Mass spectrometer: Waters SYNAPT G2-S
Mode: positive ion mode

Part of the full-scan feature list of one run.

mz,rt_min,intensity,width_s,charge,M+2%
340.029,13.38,6.3e2,1,-,-
715.033,13.38,5.4e2,2,-,-
725.301,13.38,3.6e2,3,-,-
1194.022,13.39,3.9e2,3,-,-
609.025,13.40,5.6e2,2,-,-
500.030,13.40,3.6e2,5,-,-
608.026,13.40,3.6e2,2,-,-
1196.026,13.40,4.7e2,2,-,-
603.034,13.40,4.4e2,6,-,-
724.309,13.41,3.9e2,4,-,-
605.038,13.42,6.6e2,2,-,-
445.029,13.42,3.7e2,1,-,-
495.041,13.43,7.2e2,3,-,-
711.024,13.46,3.6e2,3,-,-
715.035,13.47,5.3e2,1,-,-
450.025,13.48,4.8e2,3,-,-
609.026,13.48,6.4e2,9,-,-
1194.029,13.49,4.4e2,3,-,-
716.024,13.49,3.9e2,2,-,-
554.028,13.51,7.0e2,2,1,-
395.027,13.51,3.8e2,3,-,-
714.020,13.52,4.3e2,3,-,-
472.531,13.52,4.0e2,1,-,-
715.035,13.52,3.7e2,2,-,-
606.033,13.52,4.8e2,1,-,-
505.022,13.53,3.7e2,3,-,-
1192.037,13.53,3.6e2,5,-,-
709.037,13.54,4.5e2,1,-,-
711.034,13.54,7.1e2,7,-,-
662.027,13.54,5.1e2,14,-,-
607.035,13.55,5.6e2,3,-,-
554.032,13.56,3.7e2,3,-,-
442.041,13.57,7.0e2,1,-,-
447.028,13.57,3.7e2,2,-,-
662.022,13.58,3.8e2,3,-,-
603.039,13.58,5.0e2,3,-,-
1196.028,13.59,3.9e2,3,-,-
1194.026,13.59,5.1e2,4,-,-
340.028,13.60,5.2e2,2,-,-
658.035,13.60,4.6e2,12,-,-
1194.030,13.61,3.9e2,5,-,-
1190.047,13.62,6.3e2,2,-,-
472.534,13.65,3.8e2,4,-,-
1192.026,13.65,6.3e2,1,-,-
450.026,13.65,3.9e2,4,-,-
712.030,13.65,6.6e2,7,-,-
710.033,13.65,3.6e2,2,-,-
662.030,13.66,4.9e2,5,-,-
182.181,13.68,5.3e2,4,-,-
391.037,13.68,4.2e2,3,-,-
711.027,13.69,3.6e2,2,-,-
717.031,13.70,3.6e2,1,-,-
445.032,13.71,4.6e2,7,-,-
607.036,13.73,5.8e2,1,-,-
450.024,13.73,5.6e2,1,-,-
550.036,13.73,4.4e2,4,-,-
662.024,13.73,3.9e2,2,-,-
1194.023,13.73,4.1e2,3,-,-
660.028,13.74,6.0e2,2,-,-
554.027,13.74,4.5e2,2,-,-
1035.026,13.74,3.8e2,3,-,-
1037.033,13.75,4.5e2,1,-,-
554.030,13.75,5.9e2,5,-,-
1196.019,13.76,4.0e2,2,-,-
606.030,13.77,5.1e2,4,-,-
714.028,13.77,5.5e2,4,-,-
552.033,13.78,6.2e2,4,-,-
658.031,13.78,5.2e2,9,-,-
711.041,13.78,3.9e2,3,-,-
662.026,13.83,3.7e2,2,-,-
660.029,13.84,5.7e2,1,-,-
495.044,13.85,4.9e2,1,-,-
716.021,13.85,4.1e2,2,-,-
338.033,13.85,7.3e2,4,-,-
391.037,13.85,3.8e2,4,-,-
442.040,13.86,5.4e2,3,-,-
607.032,13.86,5.7e2,1,-,-
1196.024,13.86,3.9e2,2,-,-
714.025,13.87,6.2e2,2,-,-
552.030,13.87,4.3e2,4,-,-
1194.029,13.88,4.7e2,5,-,-
442.034,13.88,4.2e2,4,-,-
603.035,13.91,6.0e2,5,-,-
389.037,13.91,3.6e2,3,-,-
338.035,13.92,3.8e2,1,-,-
662.026,13.92,3.8e2,3,-,-
1196.034,13.93,6.2e2,4,-,-
714.029,13.93,4.5e2,5,-,-
552.034,13.93,5.2e2,4,-,-
608.023,13.93,4.6e2,1,-,-
450.025,13.94,4.2e2,6,-,-
336.036,13.94,3.8e2,8,-,-
658.033,13.95,5.7e2,2,-,-
393.030,13.95,5.2e2,7,-,-
712.031,13.96,5.1e2,2,-,-
1192.029,13.96,3.9e2,6,-,-
442.036,13.99,5.9e2,4,-,-
656.035,13.99,4.0e2,3,-,-
450.025,14.00,5.4e2,3,-,-
608.029,14.01,3.9e2,2,-,-
